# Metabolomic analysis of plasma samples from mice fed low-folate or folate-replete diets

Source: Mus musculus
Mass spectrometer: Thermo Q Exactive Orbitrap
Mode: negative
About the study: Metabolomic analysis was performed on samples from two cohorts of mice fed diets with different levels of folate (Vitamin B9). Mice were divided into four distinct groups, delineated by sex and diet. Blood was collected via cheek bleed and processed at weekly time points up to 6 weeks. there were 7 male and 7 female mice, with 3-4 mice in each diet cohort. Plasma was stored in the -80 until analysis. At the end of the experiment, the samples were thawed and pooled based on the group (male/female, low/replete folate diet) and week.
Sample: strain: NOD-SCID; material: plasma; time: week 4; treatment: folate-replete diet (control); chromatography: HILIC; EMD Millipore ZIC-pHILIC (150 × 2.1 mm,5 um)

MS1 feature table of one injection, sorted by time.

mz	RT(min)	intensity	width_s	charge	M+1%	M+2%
127.077	2.18	2.9e5	7	-	-	-
145.087	2.18	2.5e5	5	-	-	-
99.009	2.18	2.2e5	5	-	-	-
212.130	2.18	2.2e5	5	-	-	-
216.125	2.18	2.0e5	5	-	-	-
201.114	2.18	1.8e5	9	-	-	-
239.141	2.18	1.7e5	230	-	-	-
294.180	2.18	1.7e5	12	-	-	-
169.087	2.18	1.6e5	16	-	-	-
377.271	2.18	1.5e5	7	-	-	-
166.052	2.18	1.3e5	20	-	-	-
219.124	2.18	1.3e5	5	-	-	-
153.092	2.18	1.3e5	13	-	-	-
199.098	2.18	1.3e5	8	-	-	-
305.176	2.18	1.1e5	7	-	-	-
185.082	2.18	1.1e5	10	-	-	-
285.171	2.18	1.1e5	8	-	-	-
311.187	2.18	1.0e5	5	-	-	-
246.208	2.18	9.5e4	12	-	-	-
211.098	2.18	8.7e4	8	-	-	-
287.187	2.18	7.7e4	8	-	-	-
177.165	2.18	7.6e4	7	-	-	-
139.077	2.18	7.1e4	10	-	-	-
114.056	2.18	6.5e4	10	-	-	-
327.219	2.18	6.4e4	6	-	-	-
185.028	2.20	4.4e5	10	-	-	-
298.167	2.20	4.3e5	5	-	-	-
321.139	2.20	4.3e5	5	-	-	-
267.161	2.20	4.1e5	6	-	-	-
256.156	2.20	3.9e5	6	-	-	-
258.172	2.20	3.3e5	6	-	-	-
227.129	2.20	3.0e5	8	-	-	-
183.103	2.20	2.9e5	7	-	-	-
229.156	2.20	2.7e5	8	-	-	-
271.192	2.20	2.5e5	5	-	-	-
163.040	2.20	2.0e5	12	-	-	-
237.134	2.20	2.0e5	3	-	-	-
443.157	2.20	1.9e5	3	-	-	-
175.098	2.20	1.8e5	5	-	-	-
273.171	2.20	1.7e5	8	-	-	-
299.187	2.20	1.6e5	7	-	-	-
189.114	2.20	1.5e5	8	-	-	-
297.171	2.20	1.4e5	5	-	-	-
171.067	2.20	1.3e5	13	-	-	-
154.088	2.20	1.2e5	17	-	-	-
347.136	2.20	1.1e5	6	-	-	-
227.093	2.20	9.0e4	6	-	-	-
246.099	2.20	8.3e4	6	-	-	-
271.156	2.20	7.5e4	6	-	-	-
236.093	2.21	3.3e5	10	-	-	-
171.050	2.21	2.3e5	8	-	-	-
491.339	2.21	1.5e5	6	-	-	-
400.199	2.21	1.5e5	6	-	-	-
277.112	2.21	1.4e5	6	-	-	-
427.258	2.21	1.3e5	7	-	-	-
575.571	2.21	8.1e4	8	-	-	-
202.109	2.23	2.4e5	20	-	-	-
182.046	2.23	2.1e5	14	-	-	-
121.077	2.23	9.1e4	8	-	-	-
319.123	2.23	9.0e4	20	-	-	-
133.077	2.23	6.0e4	7	-	-	-
243.161	2.25	4.1e5	13	1	16	-
746.517	2.25	6.8e4	15	-	-	-
823.586	2.25	4.7e4	51	-	-	-
98.510	2.25	4.2e4	48	-	-	-
295.131	2.27	3.4e5	14	1	17	-
328.123	2.27	8.9e4	10	-	-	-
129.052	2.27	8.4e4	16	-	-	-
281.268	2.27	8.0e4	13	-	-	-
226.019	2.27	5.4e4	5	-	-	-
722.519	2.27	3.9e4	21	-	-	-
321.148	2.29	2.2e5	13	-	-	-
113.061	2.29	5.8e4	70	-	-	-
816.582	2.29	4.7e4	8	-	-	-
911.569	2.29	4.4e4	9	-	-	-
294.136	2.29	4.3e4	8	-	-	-
860.609	2.29	4.3e4	22	-	-	-
95.025	2.29	3.7e4	7	-	-	-
242.050	2.31	1.2e5	14	-	-	-
164.072	2.31	8.4e4	20	-	-	-
208.065	2.31	5.0e4	14	-	-	-
833.581	2.31	4.0e4	16	-	-	-
144.046	2.33	4.2e4	14	-	-	-
898.621	2.33	3.7e4	6	-	-	-
226.182	2.33	3.5e4	5	-	-	-
875.626	2.33	3.4e4	16	-	-	-
232.024	2.35	1.0e5	13	-	-	-
133.087	2.35	7.2e4	13	-	-	-
249.136	2.35	4.9e4	16	-	-	-
782.574	2.35	3.5e4	15	-	-	-
146.025	2.37	1.3e5	15	-	-	-
248.974	2.37	1.1e5	199	-	-	-
216.071	2.37	6.7e4	14	-	-	-
203.003	2.37	5.7e4	7	-	-	-
889.576	2.37	4.2e4	9	-	-	-
128.072	2.39	3.6e4	19	-	-	-
198.866	2.39	3.6e4	16	-	-	-
93.035	2.41	3.1e5	14	-	-	-
92.984	2.41	1.6e5	31	-	-	-
130.088	2.41	9.2e4	35	-	-	-
94.069	2.41	8.6e4	9	-	-	-
224.023	2.43	2.2e5	28	-	-	-
172.983	2.43	1.7e5	6	-	-	-
199.007	2.43	1.2e5	13	-	-	-
91.066	2.43	7.1e4	15	-	-	-
149.001	2.45	1.8e5	12	-	-	-
127.040	2.45	4.3e4	194	-	-	-
173.991	2.47	2.6e5	9	-	-	-
125.900	2.47	2.0e5	8	-	-	-
136.017	2.47	7.5e4	11	-	-	-
241.977	2.47	5.5e4	9	-	-	-
96.287	2.47	3.9e4	5	-	-	-
84.009	2.47	3.5e4	71	-	-	-
137.025	2.49	4.4e5	12	1	10	-
79.957	2.49	1.3e5	13	-	-	-
167.083	2.49	4.7e4	15	-	-	-
136.041	2.49	4.2e4	51	-	-	-
214.073	2.51	4.5e4	6	-	-	-
161.002	2.51	4.1e4	11	-	-	-
111.020	2.51	3.5e4	11	-	-	-
164.036	2.51	3.4e4	16	-	-	-
186.115	2.51	3.4e4	9	-	-	-
93.621	2.53	5.3e4	39	-	-	-
143.072	2.55	1.2e5	68	-	-	-
92.022	2.55	7.0e4	22	-	-	-
235.122	2.55	6.9e4	136	-	-	-
192.064	2.55	4.9e4	25	-	-	-
180.034	2.55	3.8e4	11	-	-	-
74.991	2.57	1.2e5	20	-	-	-
217.996	2.57	5.0e4	9	-	-	-
281.151	2.57	4.2e4	109	-	-	-
171.013	2.58	1.7e5	13	-	-	-
125.900	2.58	1.7e5	12	-	-	-
227.998	2.58	1.4e5	12	-	-	-
187.062	2.58	1.1e5	22	-	-	-
147.046	2.58	6.2e4	20	-	-	-
93.001	2.58	4.6e4	15	-	-	-
125.061	2.58	4.5e4	27	-	-	-
862.561	2.60	5.3e4	34	-	-	-
150.056	2.60	3.9e4	22	-	-	-
763.518	2.60	3.4e4	26	-	-	-
165.056	2.62	3.5e5	19	-	-	-
203.093	2.62	3.7e4	32	-	-	-
212.003	2.64	5.7e4	8	-	-	-
96.288	2.64	3.7e4	44	-	-	-
152.072	2.64	3.6e4	91	-	-	-
202.018	2.66	1.8e5	9	-	-	-
619.299	2.66	3.9e4	24	-	-	-
402.103	2.66	3.6e4	16	-	-	-
249.023	2.68	4.5e5	11	1	11	-
253.018	2.68	2.2e5	11	1	14	-
74.025	2.68	1.3e5	29	-	-	-
239.093	2.68	4.4e4	201	-	-	-
203.083	2.68	3.9e4	19	-	-	-
255.228	2.68	3.5e4	15	-	-	-
468.251	2.68	3.5e4	7	-	-	-
181.992	2.70	7.1e4	13	-	-	-
239.166	2.70	4.9e4	16	-	-	-
94.982	2.70	4.8e4	27	-	-	-
816.582	2.70	3.3e4	20	-	-	-
203.076	2.72	9.0e4	33	-	-	-
167.837	2.72	5.0e4	33	-	-	-
177.093	2.72	4.3e4	71	-	-	-
157.034	2.72	3.8e4	26	-	-	-
238.109	2.74	2.5e5	241	1	16	-
98.025	2.74	1.5e5	27	-	-	-
148.041	2.74	1.3e5	11	-	-	-
248.006	2.76	8.1e4	12	-	-	-
112.041	2.78	1.6e5	34	-	-	-
173.987	2.78	7.8e4	9	-	-	-
127.052	2.78	3.5e4	47	-	-	-
143.035	2.80	2.3e5	33	-	-	-
220.065	2.80	7.2e4	29	-	-	-
169.834	2.80	7.0e4	27	-	-	-
102.064	2.82	6.5e4	25	-	-	-
241.120	2.82	4.5e4	63	-	-	-
116.929	2.84	1.1e5	78	-	-	-
366.033	2.84	8.1e4	15	-	-	-
376.038	2.84	3.7e4	13	-	-	-
159.086	2.86	4.5e4	26	-	-	-
183.078	2.86	3.8e4	14	-	-	-
273.035	2.88	9.3e4	17	-	-	-
298.167	2.88	4.5e4	25	-	-	-
141.056	2.88	3.3e4	37	-	-	-
188.987	2.90	2.9e5	8	-	-	-
269.104	2.90	4.2e4	60	-	-	-
178.966	2.90	4.0e4	8	-	-	-
173.072	2.90	3.7e4	28	-	-	-
434.158	2.92	4.4e4	7	-	-	-
902.544	2.92	3.5e4	90	-	-	-
194.050	2.94	7.7e4	19	-	-	-
233.104	2.94	7.4e4	41	-	-	-
249.089	2.94	7.1e4	21	-	-	-
210.114	2.94	3.5e4	27	-	-	-
215.998	2.96	5.7e4	11	-	-	-
263.104	2.96	4.6e4	28	-	-	-
145.087	2.96	4.3e4	71	-	-	-
161.082	2.96	3.4e4	14	-	-	-
281.140	2.98	7.8e4	48	-	-	-
273.092	2.98	5.0e4	37	-	-	-
